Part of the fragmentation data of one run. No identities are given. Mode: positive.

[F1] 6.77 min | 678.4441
366.1375,18
365.1332,100
338.1044,8
337.1020,47
133.0819,4

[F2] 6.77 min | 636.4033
365.1363,67
337.0999,100
333.2129,17
320.2240,21
319.2181,43
291.2310,27
265.1625,34
221.1359,20
209.1151,17
177.1111,60
133.0818,74
131.0618,18
89.0559,18
87.0394,31

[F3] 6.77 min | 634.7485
407.2021,27
365.1330,80
337.1019,77
320.2307,27
319.2223,100
291.2322,26
283.1671,18
247.2002,33
227.1297,23
210.1164,24
177.1068,90
133.0831,77
121.0607,22
89.0546,24

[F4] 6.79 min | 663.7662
365.1399,57
353.0747,20
352.1259,21
351.1185,88
347.1570,80
338.1086,30
337.1007,100
291.2296,27
247.2041,30
221.1364,24
177.1096,42
165.0901,24
133.0803,35
131.0646,25

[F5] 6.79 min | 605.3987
495.2535,19
409.3416,11
366.1348,21
365.1351,52
337.1011,100
309.1878,23
291.2314,33
247.1991,20
245.1351,12
221.1359,36
209.1142,30
177.1093,58
133.0814,60
131.0651,12

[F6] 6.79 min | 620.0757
451.2328,18
338.1091,17
337.1019,100
327.1988,16
309.1870,18
291.2298,43
283.1725,21
247.2017,48
221.1346,21
177.1082,37
175.0945,23
165.0852,20
133.0810,78
89.0538,28

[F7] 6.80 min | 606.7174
451.2355,32
407.2023,23
365.1350,17
337.1032,95
291.2296,64
283.1709,16
247.2049,31
221.1343,26
209.1139,21
177.1096,63
166.0861,23
165.0863,32
133.0827,100
89.0541,22

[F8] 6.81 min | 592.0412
451.2271,20
407.1993,33
337.1049,23
307.0915,27
292.2328,20
291.2308,52
247.2035,39
177.1092,95
166.0892,28
147.0753,22
133.0822,100
121.0608,24
102.0644,19
89.0542,27

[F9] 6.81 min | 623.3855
451.2282,6
407.2061,4
339.1049,4
338.1063,14
337.1035,100
291.2267,5
283.1686,5
247.2023,8
221.1346,7
209.1214,4
177.1083,16
133.0837,15
131.0669,5
89.0536,4

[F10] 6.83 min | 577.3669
451.2293,23
407.2042,24
365.1345,36
337.1015,63
291.2303,60
283.1734,19
261.1071,19
247.2054,33
221.1365,28
177.1081,71
165.0872,25
133.0819,100
121.0611,22
89.0549,22

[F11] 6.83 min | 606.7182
451.2338,24
407.1989,27
365.1344,22
338.1009,24
337.1027,85
335.2519,16
291.2323,47
283.1739,16
247.2056,29
221.1360,29
177.1094,84
165.0871,15
133.0826,100
121.0602,15

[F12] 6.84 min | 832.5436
832.5412,100
824.5313,16
824.0347,24
330.7389,9
309.1990,10
291.2295,21
273.2172,9
247.2025,9
235.1233,8
221.1391,18
209.1148,11
177.1106,39
175.0924,10
133.0824,45

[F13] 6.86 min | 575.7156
407.2064,10
366.1382,35
365.1331,100
337.1043,42
292.2304,8
291.2293,22
283.1718,12
261.1070,19
247.2020,13
233.0777,29
177.1074,28
165.0885,12
133.0831,50
89.0557,12

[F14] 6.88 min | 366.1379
366.1347,100
335.1697,20
303.1504,20
245.1448,22
243.0879,21
217.0923,18
216.0633,19
213.1711,17
201.0581,17
163.0724,38
153.0502,24
147.1204,17
105.0652,25
105.0319,52

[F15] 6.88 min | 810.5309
810.5361,100
803.5184,11
802.5209,16
802.0175,23
495.2525,11
365.1346,21
335.2568,17
291.2269,42
276.1544,10
247.2005,12
221.1341,12
219.1184,11
177.1093,51
133.0828,63

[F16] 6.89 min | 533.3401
503.1390,38
495.2523,21
451.2293,28
407.2023,33
362.1269,100
291.2290,52
283.1729,23
247.2032,63
209.1152,28
177.1098,87
165.0884,31
133.0824,97
121.0618,41
89.0561,33

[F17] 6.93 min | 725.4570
725.4514,67
723.4814,39
722.9803,55
722.4792,70
335.2559,23
291.2300,88
273.2186,28
247.2025,46
221.1362,33
210.1147,24
177.1082,88
175.0948,35
133.0820,100
89.0545,29

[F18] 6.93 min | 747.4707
747.4747,51
745.4969,18
744.9921,40
744.4877,49
738.9598,17
353.2129,17
335.2566,22
292.2324,16
291.2301,46
247.2003,19
221.1366,31
177.1084,93
165.0865,18
133.0819,100

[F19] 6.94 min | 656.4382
656.4344,38
647.9213,17
335.2567,17
292.2322,17
291.2296,82
283.1752,14
247.2025,44
221.1357,29
209.1154,15
177.1096,61
175.0932,27
165.0877,16
133.0820,100
89.0554,17

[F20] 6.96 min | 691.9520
689.5209,23
689.4134,17
688.5180,24
671.4902,19
658.3821,21
365.1317,28
337.1046,50
291.2288,55
247.2028,20
221.1347,31
219.1196,22
191.1047,17
177.1095,52
133.0828,100

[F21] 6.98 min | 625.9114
451.2287,15
335.2540,15
292.2313,24
291.2305,68
247.2027,59
221.1362,15
209.1144,14
177.1093,40
165.0878,22
147.0786,13
133.0836,100
131.0656,13
121.0598,16
89.0559,22

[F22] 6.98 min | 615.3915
615.3892,22
495.2557,19
451.2331,22
292.2326,17
291.2294,79
283.1724,19
247.2042,54
221.1343,25
177.1084,69
175.0947,18
165.0877,25
133.0820,100
121.0604,28
89.0552,20

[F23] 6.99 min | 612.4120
335.2547,23
291.2293,91
283.1750,16
247.2030,62
221.1346,38
210.1153,19
209.1134,19
177.1091,69
175.0950,17
166.0876,17
165.0878,31
147.0760,16
133.0818,100
121.0603,16

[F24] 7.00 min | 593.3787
451.2253,18
407.2029,18
292.2330,20
291.2288,88
283.1721,32
247.2042,70
221.1357,30
177.1087,71
175.0935,23
166.0877,20
165.0874,31
133.0821,100
121.0610,29
89.0550,29

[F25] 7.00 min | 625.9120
623.3827,16
592.3497,29
444.3654,21
337.1052,23
335.2533,26
291.2321,51
273.2220,18
265.1648,16
247.2028,42
221.1347,48
209.1146,16
177.1091,100
133.0838,62
121.0652,21

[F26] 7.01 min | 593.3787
451.2279,30
407.1979,24
365.1356,19
335.2558,23
292.2336,25
291.2297,100
283.1703,20
247.2029,67
221.1351,24
209.1191,20
188.0974,20
177.1086,64
133.0817,99
89.0539,38

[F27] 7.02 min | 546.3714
495.2634,17
351.1444,23
337.1031,100
292.2320,20
291.2291,64
247.2030,62
193.0825,19
177.1090,75
165.0878,30
163.0723,76
149.0543,24
133.0815,85
121.0608,17
89.0563,27

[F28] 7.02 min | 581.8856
579.3433,29
548.3162,31
365.1371,22
363.1743,22
291.2289,67
283.1663,21
263.1462,22
247.2023,60
241.2137,35
209.1127,22
177.1108,100
165.0853,21
144.0745,29
133.0818,74

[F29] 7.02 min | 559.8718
557.4440,23
543.4655,21
525.2957,24
449.3660,23
291.2292,94
247.2031,77
239.1474,26
227.1240,65
221.1350,28
209.1129,25
177.1073,90
165.0858,27
133.0820,100
121.0599,44

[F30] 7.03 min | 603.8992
601.4833,9
600.4631,9
584.4543,5
583.4473,8
366.1334,21
365.1328,100
327.1914,7
291.2322,9
261.1063,26
177.1081,18
165.0875,7
163.0729,5
133.0824,32
117.0834,7

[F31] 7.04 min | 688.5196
688.5286,53
672.5004,32
671.4944,92
503.3105,19
366.1352,32
365.1348,100
349.2268,23
344.2211,19
343.2178,49
221.1378,26
177.1076,42
163.0710,64
133.0834,81
89.0540,68

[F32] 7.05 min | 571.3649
499.2808,18
495.2497,16
365.1330,100
293.2096,16
291.2296,34
247.2014,30
209.1151,15
177.1079,62
175.0923,21
165.0887,26
149.0544,28
134.0871,15
133.0806,38
131.0681,25

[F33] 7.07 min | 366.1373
366.1379,100
359.2498,4
243.0985,20
218.0362,5
197.0124,5
172.0822,4
164.9815,4
163.0690,12
125.0188,4
123.0346,4
107.0370,7
106.0348,8
105.0713,6
105.0293,46

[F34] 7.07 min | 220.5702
216.0182,5
215.0208,100
202.0102,8
201.0388,5
199.0397,7
197.0084,31
193.9475,4
183.9979,7
183.0308,4
178.9995,19
160.9881,20
137.0428,3
133.0097,3
105.0297,89

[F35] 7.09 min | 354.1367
344.1006,3
343.0964,12
337.2044,4
303.0681,11
239.0744,4
201.0460,5
200.0428,3
199.0415,13
164.0779,8
163.0718,62
106.0310,7
105.0287,100

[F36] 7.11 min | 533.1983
531.3514,4
522.1449,5
521.1481,10
504.1400,12
503.1367,40
399.1076,11
363.1288,14
362.1249,100
301.1058,28
249.0946,3
240.0860,3
164.0758,4
163.0716,28
105.0296,9

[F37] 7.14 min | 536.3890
522.1479,12
521.1494,35
504.1398,21
503.1353,49
399.1113,20
364.1223,10
363.1315,10
362.1247,100
301.1087,34
177.1076,12
164.0750,16
163.0718,61
133.0812,18
105.0287,25

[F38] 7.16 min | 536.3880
521.1542,45
504.1345,28
503.1341,47
365.1323,21
363.1289,44
362.1245,98
301.1026,32
289.1559,21
221.1328,23
199.1273,24
177.1108,61
163.0709,58
133.0813,100
105.0294,32

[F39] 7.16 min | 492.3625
483.8535,19
362.1190,18
343.7116,17
333.1906,31
283.1738,31
265.1611,17
241.2125,20
221.1364,24
177.1085,100
175.0954,18
155.1398,18
133.0832,94
117.0857,17
89.0548,37

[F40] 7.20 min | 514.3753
495.3884,36
365.1327,11
333.1837,15
327.2008,24
315.2871,11
301.2707,10
283.1759,19
265.1635,14
245.1380,10
221.1376,22
177.1080,66
133.0812,100
131.0675,14
89.0557,18

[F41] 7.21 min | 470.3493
452.3721,16
451.3600,21
283.1707,39
239.1414,12
221.1353,15
195.1191,9
181.1259,10
178.1154,10
177.1101,67
146.0900,8
134.0842,12
133.0815,100
131.0634,13
89.0554,47

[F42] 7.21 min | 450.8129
449.2929,21
337.2001,20
333.1890,18
319.2011,17
309.1870,18
283.1749,28
241.2131,100
221.1373,26
195.1215,17
177.1053,48
144.0738,17
133.0823,100
117.0860,18
89.0552,26

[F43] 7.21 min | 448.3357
445.3105,16
353.2138,16
337.2007,15
337.1073,12
319.1963,16
261.0571,12
241.2112,17
221.1356,24
177.1092,71
149.0584,12
134.0795,20
133.0833,100
111.1132,15
85.0967,16

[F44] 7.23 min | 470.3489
451.3587,17
362.2173,8
333.1847,7
283.1713,16
261.1103,11
239.1469,11
221.1343,15
188.1024,8
178.1127,9
177.1087,57
134.0846,13
133.0827,100
124.0748,9
89.0541,28

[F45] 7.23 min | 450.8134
449.2891,15
385.2580,17
375.1993,13
337.2072,17
331.1666,16
289.2168,14
283.1710,16
265.1641,14
242.2149,21
241.2124,91
221.1330,32
177.1091,61
133.0813,100
89.0549,20

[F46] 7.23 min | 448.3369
445.2883,23
385.2522,17
289.1733,17
283.0902,21
241.2207,23
239.1436,18
221.1365,33
178.1114,20
177.1097,59
149.0519,19
146.0986,17
134.0855,21
133.0809,100
85.0972,20

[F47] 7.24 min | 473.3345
471.1343,12
419.2249,12
375.2019,12
333.1854,31
331.1731,12
289.1646,25
283.1728,29
221.1350,20
177.1098,56
166.0879,16
137.1228,11
133.0836,100
111.1126,14
89.0557,44

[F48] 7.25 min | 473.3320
421.2404,9
289.1588,9
283.1728,17
265.1620,16
261.1269,7
239.1458,13
221.1361,19
195.1194,10
177.1091,54
144.0723,19
133.0820,100
113.1267,8
89.0550,28
87.0409,9

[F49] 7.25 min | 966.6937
966.6920,100
950.6794,10
950.6078,6
949.6743,22
365.1331,6
327.2049,7
316.2910,6
315.2831,17
309.1840,6
271.2619,17
265.1613,12
183.2058,10
177.1092,27
133.0819,32

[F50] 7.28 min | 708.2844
366.1371,26
365.1337,100

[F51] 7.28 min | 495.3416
375.2035,10
333.1880,12
289.1656,10
283.1765,9
241.2132,53
239.1428,9
221.1331,11
178.1125,12
177.1091,71
175.0904,20
144.0717,10
133.0815,100
131.0701,11
89.0535,15

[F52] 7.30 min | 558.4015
541.3378,13
371.2365,21
365.1573,14
327.1997,13
283.1705,19
227.1256,34
221.1358,34
177.1077,95
163.0720,56
149.0561,40
133.0818,100
131.0656,15
97.0959,14
89.0552,27

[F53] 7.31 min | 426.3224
424.2001,47
423.1959,24
411.3579,11
368.1364,16
333.1874,16
289.1584,16
239.1450,48
221.1385,18
195.1192,12
180.9851,19
177.1084,32
175.0925,17
133.0824,100
107.0654,11

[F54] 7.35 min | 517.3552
515.3652,53
515.1669,30
377.2188,24
334.1967,19
333.1871,35
315.2885,26
289.1590,19
283.1745,25
221.1373,34
178.1120,18
177.1084,91
133.0827,100
124.0774,22
89.0548,46

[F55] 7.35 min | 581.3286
581.3292,100
579.3152,10
472.2956,8
437.2102,15
393.2227,22
372.2423,8
371.2421,12
337.1051,14
267.1531,12
241.2121,11
227.1251,23
173.1310,8
133.0826,13
125.0904,10

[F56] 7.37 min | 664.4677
664.4674,100
661.4408,2
366.1407,10
365.1335,32
337.1025,3
319.2244,2
184.0697,10

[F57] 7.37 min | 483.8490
466.3749,15
465.3779,59
284.1805,13
283.1733,71
227.2340,11
221.1332,13
177.1098,45
135.0978,10
134.0832,12
133.0829,100
117.0882,10
97.0986,10
89.0549,32
87.0388,12

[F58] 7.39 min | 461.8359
460.3257,44
459.3316,97
442.3199,26
441.3304,32
401.2428,20
333.1857,24
283.1763,20
278.1863,24
228.1286,25
178.1089,27
177.1079,96
149.0566,28
133.0817,100
89.0564,51

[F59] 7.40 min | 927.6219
927.6241,100
924.6644,8
924.0280,5
923.6677,15
923.0000,6
907.6999,3
632.4231,5
631.4203,9
227.2382,4
221.1378,5
178.1078,5
177.1094,11
133.0812,11
131.0657,4

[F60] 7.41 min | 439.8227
422.3578,11
421.3488,49
417.2182,5
319.2160,5
239.1448,55
221.1313,6
195.1278,15
178.1140,6
177.1109,20
133.0817,100
127.1459,12
89.0554,18
85.0954,6
77.0291,5

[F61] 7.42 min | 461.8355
460.3273,26
460.2630,15
459.3260,79
442.3175,25
428.2697,33
371.2090,23
283.1786,22
239.1437,13
218.1059,15
183.1291,12
177.1089,32
166.1001,13
133.0815,100
89.0531,31

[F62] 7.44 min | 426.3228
424.1768,87
377.2131,24
371.2105,17
333.1904,18
325.3298,27
324.3227,37
239.1465,18
221.1455,20
177.1087,85
151.0924,19
145.0958,23
144.0740,18
133.0823,100
131.0666,17

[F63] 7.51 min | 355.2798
355.2806,100
349.1613,8
338.2181,10
320.2133,17
319.2099,11
307.2134,8
297.1814,8
282.1880,9
257.1175,12
234.1565,9
159.0491,11
133.0953,8
118.0778,9
98.9706,11

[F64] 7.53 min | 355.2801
355.2791,100
353.1957,4
340.2195,5
339.2209,4
338.2238,5
335.1970,5
319.2080,6
243.1012,5
149.0609,5
147.0480,6
146.9933,4
146.1057,4
115.0202,3
83.0808,4

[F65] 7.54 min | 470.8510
469.3374,19
469.2939,19
453.3654,15
451.3583,50
371.2086,16
284.1773,15
283.1724,45
239.1454,16
213.2163,19
177.1084,58
142.0843,18
134.0847,25
133.0817,100
89.0544,49

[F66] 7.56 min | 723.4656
723.4617,100
721.5062,56
721.3929,2
702.6653,2
679.4254,2
673.3638,2
600.2794,2
503.2986,2
446.3306,2
407.2438,2
337.1003,3
224.1229,2
173.1251,2
143.0850,2

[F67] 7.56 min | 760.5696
760.5756,61
743.5507,26
445.2265,19
271.2595,18
227.1262,28
221.1354,19
177.1111,39
175.0909,16
161.1191,18
147.0636,27
133.0822,100
117.0900,19
111.1159,18
87.0316,19

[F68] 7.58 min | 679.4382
679.4403,56
677.4734,25
516.3860,4
367.1405,3
366.1382,24
365.1341,100
338.1056,10
337.1019,42

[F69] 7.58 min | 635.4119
635.4125,100
633.5123,4
633.4193,43
633.3364,4
632.4268,4
617.3694,3
365.1374,4
339.2424,2
339.1075,3
338.1043,6
337.1036,70
320.2277,2
319.2207,3
311.2574,2

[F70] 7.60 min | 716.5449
716.5529,42
699.5212,16
399.2334,20
337.1023,18
330.3004,16
285.2769,16
265.1606,17
227.1293,25
221.1312,23
207.1204,16
177.1079,99
133.0831,100
103.0363,40
89.0546,30

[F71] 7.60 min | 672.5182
672.5271,22
655.5006,21
459.2718,7
356.2835,34
355.2797,100
315.2859,9
271.2550,7
221.1294,7
177.1156,19
175.0942,11
147.0639,7
133.0809,37
103.0337,27
89.0557,15

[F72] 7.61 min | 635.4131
635.4141,100
633.4182,69
632.4238,4
372.2164,3
365.1335,5
339.0996,2
338.1088,11
337.1008,49
319.2239,7

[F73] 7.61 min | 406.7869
367.1664,73
337.2062,74
305.2193,76
279.2548,80
273.2557,80
266.2771,84
241.2133,70
230.2050,73
221.1334,71
163.0854,79
155.1443,70
139.0231,72
125.0910,71
103.0360,100

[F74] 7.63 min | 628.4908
430.3769,9
429.3530,8
412.3610,18
411.3572,26
393.3477,17
339.1101,10
338.1066,40
337.1034,100
312.2561,11
311.2548,33
221.1349,11
185.1274,9
133.0824,36
103.0343,18

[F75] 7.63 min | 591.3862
591.3847,100
589.3925,52
588.3940,3
531.3855,3
450.2626,2
429.3810,2
355.2755,3
337.1027,3
302.1994,3
291.1258,2
263.1244,2
262.1173,2
243.2156,2
161.0960,2

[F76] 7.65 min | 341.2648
341.2676,34
251.0809,7
207.0547,10
196.0853,6
193.0817,6
188.0844,7
181.0304,7
163.0740,43
133.0993,8
125.0876,9
121.0949,7
116.9790,6
105.0282,100
93.0529,8

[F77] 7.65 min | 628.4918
628.4883,13
429.3690,14
412.3702,14
411.3593,26
394.3601,11
393.3466,12
339.1034,13
338.1062,53
337.1033,100
311.2549,24
177.1092,41
133.0820,39
103.0346,33
89.0538,11

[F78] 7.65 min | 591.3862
591.3843,80
589.3900,100
547.3484,3
429.3677,3
311.2483,3
277.1685,6
193.1188,3

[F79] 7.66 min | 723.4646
723.4644,100
721.5026,36
679.4347,2
571.2549,2
561.3313,2
394.1609,2
378.1720,2
355.2825,6
341.2720,2
337.1017,4
315.2329,2
314.2751,3
301.1752,2
175.1141,2

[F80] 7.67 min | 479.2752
465.3803,10
293.0773,9
283.1723,20
239.1448,9
237.0157,14
220.0092,9
219.0022,100
200.9916,23
191.0067,31
177.1095,19
172.9981,6
136.9966,42
133.0816,50
89.0557,17

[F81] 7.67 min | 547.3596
547.3585,63
545.3660,100
529.3855,4
511.3004,3
488.3562,5
487.3617,15
457.3185,3
338.1069,9
337.1021,39
311.2518,8
261.1100,4
233.0683,5
133.0853,5

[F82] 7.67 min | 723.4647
723.4644,100
721.5027,70
720.4456,6
680.4267,4
679.4402,6
601.4113,3
371.2193,3
367.3080,3
355.2787,5
341.2653,3
337.1017,5
227.1259,5
157.0934,3
125.0791,3

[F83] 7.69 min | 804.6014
804.5997,100
788.5793,13
787.5778,11
591.3583,14
489.3203,15
471.3341,11
355.2802,16
337.1015,39
285.2761,29
265.1605,17
197.2229,22
177.1102,35
134.0862,17
133.0815,94

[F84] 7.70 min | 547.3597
547.3603,41
545.3913,85
545.3652,100
488.3664,5
487.3758,5
451.3141,3
385.2310,5
345.1534,4
339.1097,4
338.1071,10
337.1031,21
261.1082,6
233.0726,3

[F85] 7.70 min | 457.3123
457.3130,100
455.3322,3
399.3023,3
337.1013,3
281.2421,3
275.1047,2
274.1894,2
257.0587,3
201.1613,2
191.1742,2
133.0817,2
124.0760,3
105.0300,3
89.0544,3

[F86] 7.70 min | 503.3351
503.3359,31
501.3408,100
501.2533,7
444.3269,3
443.3279,12
371.1146,3
319.1346,3
275.1102,4

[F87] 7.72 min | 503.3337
501.3694,79
501.3398,100
459.2994,10
445.2176,6
443.3325,6
325.1974,3
319.1357,4
275.1122,3
145.0930,4

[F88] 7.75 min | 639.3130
636.4217,3
339.1100,3
338.1069,15
337.1024,73
326.1993,14
325.1958,100

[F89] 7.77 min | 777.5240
447.2367,3
446.2336,21
445.2312,100
389.1690,5
357.2846,3
356.2838,15
355.2803,88

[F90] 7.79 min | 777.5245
446.2321,26
445.2305,100
389.1688,3
357.2874,3
356.2840,15
355.2799,88

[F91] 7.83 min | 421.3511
237.0507,6
198.9961,7
180.9856,100
162.9758,39
153.9955,4
152.9914,53
134.9804,24
106.9846,4
89.0562,4

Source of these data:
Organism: Homo sapiens
Instrument: maXis
Study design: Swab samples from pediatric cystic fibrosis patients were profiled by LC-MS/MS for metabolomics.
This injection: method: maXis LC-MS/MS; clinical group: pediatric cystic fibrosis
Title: Pediatric CF samples
